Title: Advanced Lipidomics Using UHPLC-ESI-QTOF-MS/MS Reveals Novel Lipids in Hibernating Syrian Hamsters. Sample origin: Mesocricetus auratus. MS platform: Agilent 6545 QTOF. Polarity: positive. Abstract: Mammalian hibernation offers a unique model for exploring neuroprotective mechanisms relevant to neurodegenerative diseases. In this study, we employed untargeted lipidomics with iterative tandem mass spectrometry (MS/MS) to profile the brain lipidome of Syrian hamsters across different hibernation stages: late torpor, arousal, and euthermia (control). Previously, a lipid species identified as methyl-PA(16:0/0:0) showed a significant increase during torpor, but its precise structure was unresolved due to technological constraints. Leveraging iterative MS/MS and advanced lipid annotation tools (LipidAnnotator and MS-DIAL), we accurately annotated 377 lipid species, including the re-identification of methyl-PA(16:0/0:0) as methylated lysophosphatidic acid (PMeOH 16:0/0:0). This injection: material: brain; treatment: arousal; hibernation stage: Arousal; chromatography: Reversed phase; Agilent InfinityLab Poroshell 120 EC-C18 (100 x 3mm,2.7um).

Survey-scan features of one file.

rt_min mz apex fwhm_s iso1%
11.12 457.410 5.9e2 16 -
11.14 1010.484 1.4e3 14 57
11.14 862.632 1.2e3 10 46
11.14 828.510 8.6e2 12 57
11.14 701.572 7.7e2 11 -
11.14 920.534 6.7e2 14 -
11.14 808.663 6.1e2 7 -
11.16 746.507 3.4e3 10 53
11.16 834.679 2.0e3 9 62
11.16 892.654 1.3e3 9 48
11.16 936.617 1.2e3 7 63
11.16 850.590 7.4e2 12 -
11.16 385.179 6.0e2 30 -
11.16 228.983 5.8e2 10 -
11.17 805.580 1.8e3 15 58
11.17 824.617 1.4e3 10 62
11.17 1023.283 8.6e2 7 97
11.17 983.257 6.5e2 4 74
11.17 433.284 5.7e2 85 -
11.17 361.365 5.7e2 7 -
11.19 461.286 1.4e3 70 -
11.19 336.311 6.7e2 42 -
11.21 756.582 8.3e2 6 -
11.21 300.290 6.5e2 6 -
11.21 129.109 6.2e2 59 -
11.21 165.965 5.5e2 6 -
11.22 876.614 2.7e3 7 62
11.22 419.275 9.1e2 44 -
11.22 892.607 7.9e2 7 61
11.22 842.591 7.4e2 10 -
11.24 816.554 4.1e3 6 53
11.24 770.571 3.1e3 8 58
11.24 838.533 2.1e3 7 63
11.24 610.577 1.2e3 6 55
11.24 592.566 1.1e3 7 -
11.24 816.632 9.6e2 11 -
11.24 793.556 6.2e2 8 -
11.24 852.702 6.0e2 5 -
11.26 852.621 3.2e3 7 55
11.26 919.308 2.8e3 7 -
